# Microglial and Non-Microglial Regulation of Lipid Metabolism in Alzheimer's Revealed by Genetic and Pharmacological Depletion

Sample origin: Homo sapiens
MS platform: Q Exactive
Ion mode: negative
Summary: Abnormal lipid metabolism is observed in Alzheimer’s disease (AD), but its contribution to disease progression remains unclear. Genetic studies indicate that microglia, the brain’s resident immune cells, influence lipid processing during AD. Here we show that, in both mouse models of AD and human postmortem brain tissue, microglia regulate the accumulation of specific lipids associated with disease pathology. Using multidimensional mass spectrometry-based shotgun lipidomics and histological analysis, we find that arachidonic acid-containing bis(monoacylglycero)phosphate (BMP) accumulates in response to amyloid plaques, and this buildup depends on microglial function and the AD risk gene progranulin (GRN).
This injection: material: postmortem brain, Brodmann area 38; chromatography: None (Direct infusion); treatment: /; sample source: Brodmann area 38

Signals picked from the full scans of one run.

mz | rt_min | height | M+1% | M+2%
619.343 | 0.03 | 3.0e5 | - | -
559.948 | 0.03 | 3.6e5 | - | -
576.949 | 0.03 | 1.7e5 | - | -
797.526 | 0.04 | 6.7e5 | - | -
725.487 | 0.04 | 6.6e5 | - | -
876.616 | 0.04 | 5.8e5 | 45 | -
750.537 | 0.04 | 5.6e5 | - | -
801.540 | 0.04 | 4.3e5 | - | -
735.472 | 0.04 | 3.5e5 | 103 | -
775.525 | 0.04 | 2.8e5 | - | -
760.480 | 0.04 | 2.4e5 | 70 | -
736.434 | 0.04 | 2.0e5 | - | -
807.495 | 0.04 | 1.8e5 | - | -
772.543 | 0.04 | 1.8e5 | - | -
764.517 | 0.04 | 1.7e5 | 50 | -
834.522 | 0.05 | 5.1e7 | 53 | 29
788.537 | 0.05 | 4.4e7 | 48 | 11
678.429 | 0.05 | 3.7e7 | 38 | 9
885.541 | 0.05 | 2.7e7 | - | -
693.464 | 0.05 | 1.2e7 | 38 | -
838.552 | 0.05 | 1.2e7 | 47 | 13
888.615 | 0.05 | 9.3e6 | 53 | 19
786.522 | 0.05 | 8.8e6 | 50 | -
810.522 | 0.05 | 7.6e6 | 49 | -
778.507 | 0.05 | 7.1e6 | 48 | 12
812.538 | 0.05 | 4.2e6 | 56 | -
906.626 | 0.05 | 3.9e6 | 51 | 16
744.475 | 0.05 | 3.6e6 | - | -
824.537 | 0.05 | 3.3e6 | 54 | 12
808.542 | 0.05 | 3.3e6 | - | -
814.554 | 0.05 | 3.3e6 | 50 | -
904.610 | 0.05 | 3.2e6 | 56 | -
902.631 | 0.05 | 3.2e6 | 57 | 25
916.646 | 0.05 | 2.7e6 | 52 | 11
857.510 | 0.05 | 2.4e6 | - | -
816.569 | 0.05 | 2.3e6 | 48 | 11
784.543 | 0.05 | 2.0e6 | - | -
849.540 | 0.05 | 1.9e6 | 48 | -
738.495 | 0.05 | 1.7e6 | 78 | -
619.912 | 0.05 | 1.5e6 | 58 | -
686.470 | 0.05 | 1.4e6 | 33 | 7
892.610 | 0.05 | 1.4e6 | 53 | 23
866.584 | 0.05 | 1.3e6 | 50 | -
760.506 | 0.05 | 1.3e6 | - | -
932.641 | 0.05 | 1.3e6 | 51 | 25
863.557 | 0.05 | 1.3e6 | 69 | -
852.568 | 0.05 | 1.3e6 | 55 | 14
833.546 | 0.05 | 1.1e6 | - | -
886.599 | 0.05 | 1.1e6 | - | -
882.521 | 0.05 | 1.1e6 | - | -
918.626 | 0.05 | 1.1e6 | 49 | -
737.487 | 0.05 | 1.0e6 | - | -
773.527 | 0.05 | 1.0e6 | - | -
837.574 | 0.05 | 9.0e5 | 31 | -
909.541 | 0.05 | 8.1e5 | 47 | -
807.529 | 0.05 | 8.0e5 | - | -
822.522 | 0.05 | 8.0e5 | - | -
820.506 | 0.05 | 7.8e5 | - | -
808.507 | 0.05 | 7.8e5 | 59 | -
749.989 | 0.05 | 7.3e5 | 132 | -
759.530 | 0.05 | 7.2e5 | - | -
724.480 | 0.05 | 7.0e5 | - | -
766.532 | 0.05 | 7.0e5 | - | -
726.495 | 0.05 | 7.0e5 | 75 | -
736.981 | 0.05 | 6.1e5 | - | -
921.645 | 0.05 | 5.5e5 | 26 | -
862.551 | 0.05 | 5.3e5 | - | -
804.510 | 0.05 | 5.2e5 | 45 | -
748.981 | 0.05 | 5.0e5 | - | -
746.481 | 0.05 | 4.8e5 | - | -
723.472 | 0.05 | 4.8e5 | - | -
911.558 | 0.05 | 4.7e5 | - | -
775.542 | 0.05 | 4.7e5 | 59 | 24
712.480 | 0.05 | 4.4e5 | - | -
915.634 | 0.05 | 4.4e5 | - | -
795.512 | 0.05 | 4.3e5 | - | -
900.615 | 0.05 | 4.2e5 | 66 | -
860.536 | 0.05 | 4.2e5 | - | -
803.556 | 0.05 | 4.2e5 | - | -
914.576 | 0.05 | 3.8e5 | 21 | -
881.510 | 0.05 | 3.8e5 | - | -
830.527 | 0.05 | 3.7e5 | 47 | -
874.600 | 0.05 | 3.6e5 | 54 | -
782.529 | 0.05 | 3.4e5 | - | -
713.487 | 0.05 | 3.4e5 | 104 | -
726.537 | 0.05 | 3.3e5 | - | -
761.487 | 0.05 | 3.3e5 | 95 | -
711.471 | 0.05 | 3.0e5 | - | -
879.599 | 0.05 | 3.0e5 | - | -
771.511 | 0.05 | 3.0e5 | - | -
862.601 | 0.05 | 2.9e5 | 43 | -
818.526 | 0.05 | 2.8e5 | - | -
762.996 | 0.05 | 2.7e5 | 66 | -
747.472 | 0.05 | 2.7e5 | - | -
870.615 | 0.05 | 2.6e5 | - | -
700.522 | 0.05 | 2.5e5 | - | -
846.521 | 0.05 | 2.5e5 | - | -
871.526 | 0.05 | 2.4e5 | - | -
819.511 | 0.05 | 2.3e5 | - | -
821.527 | 0.05 | 2.1e5 | - | -
828.570 | 0.05 | 2.1e5 | 52 | -
794.562 | 0.05 | 2.1e5 | - | -
781.527 | 0.05 | 2.0e5 | - | -
941.796 | 0.05 | 2.0e5 | 70 | -
867.511 | 0.05 | 1.8e5 | - | -
889.569 | 0.05 | 1.8e5 | - | -
854.489 | 0.05 | 1.8e5 | 78 | -
770.421 | 0.06 | 2.8e5 | 34 | -
788.574 | 0.12 | 2.0e5 | - | -
886.544 | 0.13 | 1.3e7 | 29 | -
848.536 | 0.13 | 2.9e6 | - | -
619.410 | 0.13 | 2.7e6 | - | -
695.470 | 0.13 | 1.2e6 | - | -
806.525 | 0.13 | 1.1e6 | - | -
737.989 | 0.13 | 1.1e6 | - | -
891.635 | 0.13 | 1.0e6 | - | -
920.642 | 0.13 | 8.8e5 | - | -
724.479 | 0.13 | 8.0e5 | - | -
832.507 | 0.13 | 7.6e5 | - | -
973.775 | 0.13 | 6.9e5 | 56 | 31
887.602 | 0.13 | 6.8e5 | - | -
786.559 | 0.13 | 5.8e5 | - | -
914.631 | 0.13 | 5.6e5 | - | -
682.584 | 0.13 | 5.3e5 | - | -
878.595 | 0.13 | 5.2e5 | - | -
712.982 | 0.13 | 4.0e5 | - | -
751.500 | 0.13 | 4.0e5 | 39 | -
859.523 | 0.13 | 3.9e5 | - | -
780.523 | 0.13 | 3.5e5 | - | -
865.571 | 0.13 | 3.5e5 | - | -
826.552 | 0.13 | 3.5e5 | 65 | -
761.989 | 0.13 | 3.3e5 | 102 | -
846.542 | 0.13 | 3.3e5 | - | -
821.509 | 0.13 | 3.3e5 | - | -
795.543 | 0.13 | 3.1e5 | - | -
792.548 | 0.13 | 3.0e5 | - | -
892.526 | 0.13 | 3.0e5 | 65 | -
769.495 | 0.13 | 3.0e5 | 49 | -
751.540 | 0.13 | 2.9e5 | - | -
767.535 | 0.13 | 2.9e5 | - | -
798.530 | 0.13 | 2.9e5 | - | -
711.471 | 0.13 | 2.6e5 | 86 | -
894.617 | 0.13 | 2.4e5 | - | -
620.915 | 0.13 | 2.4e5 | - | -
740.507 | 0.13 | 2.3e5 | - | -
774.536 | 0.13 | 2.3e5 | - | -
600.488 | 0.13 | 2.2e5 | - | -
747.973 | 0.13 | 2.1e5 | - | -
758.491 | 0.13 | 2.1e5 | - | -
930.626 | 0.13 | 2.1e5 | - | -
784.506 | 0.13 | 2.1e5 | - | -
779.571 | 0.13 | 2.0e5 | - | -
862.646 | 0.13 | 2.0e5 | - | -
868.597 | 0.13 | 1.9e5 | 63 | -
847.524 | 0.13 | 1.8e5 | - | -
678.398 | 0.13 | 1.8e5 | - | -
699.974 | 0.13 | 1.8e5 | 104 | -
781.512 | 0.13 | 1.7e5 | - | -
810.553 | 0.14 | 3.4e5 | 73 | -
606.875 | 0.14 | 1.7e5 | - | -
859.522 | 0.22 | 3.1e5 | - | -
796.505 | 0.22 | 2.4e5 | - | -
912.560 | 0.22 | 2.0e5 | - | -
860.630 | 0.22 | 1.8e5 | - | -
736.479 | 0.23 | 6.7e5 | - | -
606.374 | 0.23 | 1.7e5 | - | -
763.502 | 0.29 | 2.1e5 | - | -
747.973 | 0.30 | 2.8e5 | - | -
828.569 | 0.30 | 2.0e5 | - | -
659.941 | 0.30 | 2.0e5 | - | -
840.561 | 0.30 | 7.9e5 | - | -
826.553 | 0.30 | 2.3e5 | - | -
846.520 | 0.30 | 2.3e5 | - | -
838.584 | 0.30 | 2.2e5 | 67 | -
749.525 | 0.30 | 1.8e5 | - | -
598.491 | 0.31 | 5.4e5 | 37 | -
712.479 | 0.31 | 3.9e5 | - | -
572.303 | 0.31 | 3.3e5 | - | -
918.653 | 0.31 | 3.1e5 | - | -
776.551 | 0.31 | 2.5e5 | - | -
740.507 | 0.31 | 2.4e5 | - | -
862.602 | 0.31 | 2.2e5 | - | -
628.538 | 0.31 | 2.0e5 | - | -
941.796 | 0.31 | 2.0e5 | 55 | -
870.614 | 0.31 | 1.8e5 | - | -
572.303 | 0.38 | 4.2e5 | 33 | -
827.557 | 0.38 | 2.2e5 | - | -
868.594 | 0.38 | 2.0e5 | 49 | -
776.551 | 0.39 | 2.2e5 | 73 | -
810.554 | 0.40 | 3.5e5 | - | -
834.480 | 0.40 | 2.2e5 | - | -
713.989 | 0.44 | 3.8e5 | - | -
711.974 | 0.44 | 2.5e5 | - | -
683.587 | 0.44 | 2.4e5 | - | -
807.495 | 0.44 | 2.1e5 | - | -
788.573 | 0.44 | 1.8e5 | - | -
593.366 | 0.44 | 1.8e5 | - | -
728.507 | 0.44 | 1.7e5 | - | -
788.499 | 0.46 | 2.0e5 | - | -
711.472 | 0.49 | 2.6e5 | - | -
740.004 | 0.60 | 4.1e5 | 28 | -
810.556 | 0.60 | 4.0e5 | - | -
723.974 | 0.60 | 3.8e5 | - | -
735.472 | 0.60 | 3.5e5 | - | -
602.503 | 0.60 | 3.2e5 | - | -
768.524 | 0.60 | 2.8e5 | - | -
844.635 | 0.60 | 2.6e5 | - | -
902.595 | 0.60 | 2.6e5 | - | -
860.630 | 0.60 | 2.4e5 | - | -
862.601 | 0.60 | 2.3e5 | - | -
854.574 | 0.60 | 2.3e5 | - | -
606.373 | 0.60 | 2.2e5 | - | -
868.598 | 0.60 | 2.1e5 | 48 | -
772.543 | 0.60 | 1.9e5 | - | -
747.472 | 0.60 | 1.8e5 | - | -
600.489 | 0.60 | 1.8e5 | - | -
678.398 | 0.60 | 1.8e5 | - | -
578.269 | 0.60 | 1.8e5 | - | -
748.479 | 0.61 | 6.0e5 | - | -
780.523 | 0.64 | 2.9e5 | - | -
683.587 | 0.64 | 2.5e5 | - | -
892.636 | 0.67 | 2.3e5 | - | -
834.555 | 0.68 | 1.2e6 | - | -
905.649 | 0.68 | 3.4e5 | - | -
918.655 | 0.68 | 2.6e5 | 32 | -
811.561 | 0.68 | 2.5e5 | - | -
784.507 | 0.68 | 2.0e5 | - | -
738.494 | 0.69 | 1.1e6 | 99 | -
725.487 | 0.69 | 8.2e5 | - | -
727.502 | 0.69 | 5.6e5 | 81 | -
751.500 | 0.69 | 4.8e5 | 65 | -
713.487 | 0.69 | 4.5e5 | - | -
761.989 | 0.69 | 3.7e5 | - | -
830.526 | 0.69 | 3.0e5 | 59 | -
818.575 | 0.69 | 2.8e5 | - | -
620.914 | 0.69 | 2.6e5 | - | -
722.447 | 0.69 | 2.4e5 | - | -
595.381 | 0.69 | 2.1e5 | 82 | -
593.366 | 0.69 | 1.8e5 | 71 | -
847.524 | 0.69 | 1.8e5 | - | -
930.626 | 0.70 | 1.8e5 | - | -
840.565 | 0.72 | 1.4e6 | - | -
932.641 | 0.72 | 1.1e6 | - | -
878.595 | 0.72 | 6.6e5 | - | -
919.629 | 0.72 | 6.6e5 | - | -
851.556 | 0.72 | 4.8e5 | - | -
915.634 | 0.72 | 4.0e5 | - | -
846.541 | 0.72 | 3.6e5 | 50 | -
792.549 | 0.72 | 3.0e5 | - | -
934.655 | 0.72 | 2.8e5 | - | -
877.620 | 0.72 | 2.6e5 | - | -
760.981 | 0.72 | 2.3e5 | - | -
834.480 | 0.72 | 2.1e5 | - | -
788.575 | 0.72 | 1.8e5 | - | -
772.543 | 0.72 | 1.8e5 | - | -
744.510 | 0.72 | 1.8e5 | - | -
810.558 | 0.73 | 3.4e5 | - | -
761.487 | 0.75 | 4.5e5 | 68 | -
735.974 | 0.75 | 3.9e5 | - | -
712.981 | 0.75 | 3.8e5 | - | -
780.524 | 0.75 | 2.1e5 | - | -
696.473 | 0.75 | 1.8e5 | - | -
822.556 | 0.75 | 1.8e5 | - | -
922.648 | 0.75 | 1.7e5 | - | -
619.410 | 0.84 | 3.7e6 | 72 | -
884.529 | 0.84 | 2.1e6 | - | -
834.555 | 0.84 | 1.4e6 | - | -
749.487 | 0.84 | 1.3e6 | 79 | -
736.981 | 0.84 | 1.0e6 | 144 | -
726.997 | 0.84 | 8.9e5 | 77 | -
909.541 | 0.84 | 7.9e5 | - | -
878.595 | 0.84 | 7.4e5 | - | -
740.004 | 0.84 | 7.0e5 | - | -
914.630 | 0.84 | 6.6e5 | - | -
786.559 | 0.84 | 6.5e5 | - | -
712.479 | 0.84 | 6.0e5 | 78 | -
735.472 | 0.84 | 5.6e5 | 76 | -
761.487 | 0.84 | 5.5e5 | 74 | -
601.510 | 0.84 | 4.9e5 | 13 | 30
859.525 | 0.84 | 4.7e5 | - | -
914.576 | 0.84 | 4.3e5 | - | -
881.510 | 0.84 | 3.7e5 | - | -
747.472 | 0.84 | 3.6e5 | - | -
586.492 | 0.84 | 3.4e5 | - | -
871.526 | 0.84 | 2.8e5 | - | -
889.567 | 0.84 | 2.7e5 | - | -
894.617 | 0.84 | 2.6e5 | - | -
595.381 | 0.84 | 2.5e5 | 64 | -
714.996 | 0.84 | 2.4e5 | 51 | -
678.398 | 0.84 | 2.4e5 | - | -
788.575 | 0.84 | 2.4e5 | - | -
794.562 | 0.84 | 2.1e5 | - | -
700.478 | 0.84 | 1.9e5 | - | -
935.661 | 0.84 | 1.9e5 | - | -
907.526 | 0.84 | 1.8e5 | 43 | -
941.796 | 0.84 | 1.8e5 | - | -
885.587 | 0.84 | 1.8e5 | - | -
724.981 | 0.85 | 9.5e5 | 115 | -
723.472 | 0.85 | 5.7e5 | - | -
846.520 | 0.85 | 3.3e5 | 50 | -
760.480 | 0.85 | 3.2e5 | 101 | -
776.551 | 0.85 | 2.6e5 | - | -
628.538 | 0.85 | 2.6e5 | - | -
838.584 | 0.85 | 2.5e5 | - | -
650.397 | 0.85 | 2.4e5 | - | -
728.507 | 0.85 | 2.3e5 | - | -
840.565 | 0.89 | 2.0e6 | - | -
864.565 | 0.89 | 8.8e5 | - | -
810.553 | 0.89 | 4.3e5 | - | -
826.552 | 0.89 | 3.3e5 | - | -
788.575 | 0.89 | 2.4e5 | - | -
975.775 | 0.89 | 2.2e5 | 56 | -
788.499 | 0.89 | 2.1e5 | - | -
678.458 | 0.89 | 1.9e5 | - | -
749.524 | 0.89 | 1.9e5 | - | -
779.572 | 0.89 | 1.7e5 | - | -
673.475 | 0.89 | 1.7e5 | - | -
724.479 | 0.90 | 9.9e5 | - | -
904.646 | 0.90 | 9.4e5 | - | -
739.501 | 0.90 | 9.1e5 | - | -
748.479 | 0.90 | 7.6e5 | - | -
876.616 | 0.90 | 5.6e5 | - | -
723.974 | 0.90 | 5.0e5 | - | -
728.005 | 0.90 | 5.0e5 | - | -
801.540 | 0.90 | 4.4e5 | - | -
900.615 | 0.90 | 4.1e5 | - | -
821.509 | 0.90 | 3.8e5 | - | -
934.657 | 0.90 | 3.4e5 | - | -
812.573 | 0.90 | 3.2e5 | - | -
762.996 | 0.90 | 3.0e5 | - | -
818.575 | 0.90 | 2.9e5 | - | -
745.495 | 0.90 | 2.8e5 | - | -
734.966 | 0.90 | 2.3e5 | - | -
710.966 | 0.90 | 2.1e5 | - | -
721.496 | 0.90 | 2.1e5 | 58 | -
593.366 | 0.90 | 2.0e5 | 74 | -
781.512 | 0.90 | 2.0e5 | - | -
831.530 | 0.90 | 2.0e5 | - | -
773.488 | 0.90 | 1.9e5 | - | -
606.875 | 0.90 | 1.9e5 | - | -
596.466 | 0.90 | 1.7e5 | - | -
836.571 | 1.02 | 1.9e6 | - | -
863.557 | 1.02 | 1.3e6 | - | -
738.997 | 1.02 | 1.0e6 | - | -
888.557 | 1.02 | 7.8e5 | - | -
736.981 | 1.02 | 7.3e5 | - | -
887.602 | 1.02 | 6.1e5 | - | -
751.500 | 1.02 | 5.5e5 | 81 | -
859.524 | 1.02 | 4.0e5 | - | -
810.557 | 1.02 | 4.0e5 | - | -
795.511 | 1.02 | 3.8e5 | - | -
726.537 | 1.02 | 3.6e5 | 43 | -
811.561 | 1.02 | 3.4e5 | - | -
843.587 | 1.02 | 3.0e5 | - | -
772.542 | 1.02 | 2.9e5 | - | -
862.601 | 1.02 | 2.8e5 | - | -
782.528 | 1.02 | 2.7e5 | - | -
720.512 | 1.02 | 2.3e5 | - | -
918.660 | 1.02 | 2.3e5 | - | -
788.574 | 1.02 | 2.2e5 | - | -
606.875 | 1.02 | 2.1e5 | 92 | -
710.464 | 1.02 | 2.1e5 | - | -
749.524 | 1.02 | 2.1e5 | - | -
941.796 | 1.02 | 2.0e5 | - | -
701.506 | 1.02 | 2.0e5 | 61 | -
821.527 | 1.02 | 1.9e5 | - | -
678.458 | 1.02 | 1.9e5 | - | -
758.491 | 1.02 | 1.9e5 | - | -
860.584 | 1.02 | 1.8e5 | 43 | -
770.526 | 1.03 | 2.8e5 | - | -
741.010 | 1.03 | 1.9e5 | - | -
711.471 | 1.11 | 3.1e5 | - | -
595.381 | 1.11 | 2.5e5 | 51 | -
786.844 | 1.11 | 1.8e5 | - | -
585.483 | 1.11 | 1.7e5 | - | -
868.594 | 1.18 | 1.8e5 | - | -
906.626 | 1.19 | 4.3e6 | - | -
840.564 | 1.19 | 1.7e6 | - | -
932.641 | 1.19 | 1.4e6 | - | -
858.513 | 1.19 | 1.3e6 | - | -
791.548 | 1.19 | 1.1e6 | - | -
861.541 | 1.19 | 8.1e5 | - | -
888.556 | 1.19 | 7.3e5 | - | -
914.576 | 1.19 | 5.0e5 | - | -
801.540 | 1.19 | 4.6e5 | - | -
918.654 | 1.19 | 4.2e5 | - | -
826.546 | 1.19 | 3.8e5 | - | -
862.601 | 1.19 | 3.6e5 | - | -
747.973 | 1.19 | 3.6e5 | - | -
892.636 | 1.19 | 3.3e5 | - | -
901.619 | 1.19 | 3.2e5 | - | -
894.617 | 1.19 | 3.1e5 | - | -
892.525 | 1.19 | 3.0e5 | - | -
912.560 | 1.19 | 2.7e5 | - | -
788.574 | 1.19 | 2.5e5 | - | -
764.516 | 1.19 | 2.3e5 | - | -
559.467 | 1.19 | 2.2e5 | - | -
813.576 | 1.19 | 2.2e5 | - | -
599.494 | 1.19 | 2.2e5 | - | -
678.458 | 1.19 | 2.1e5 | - | -
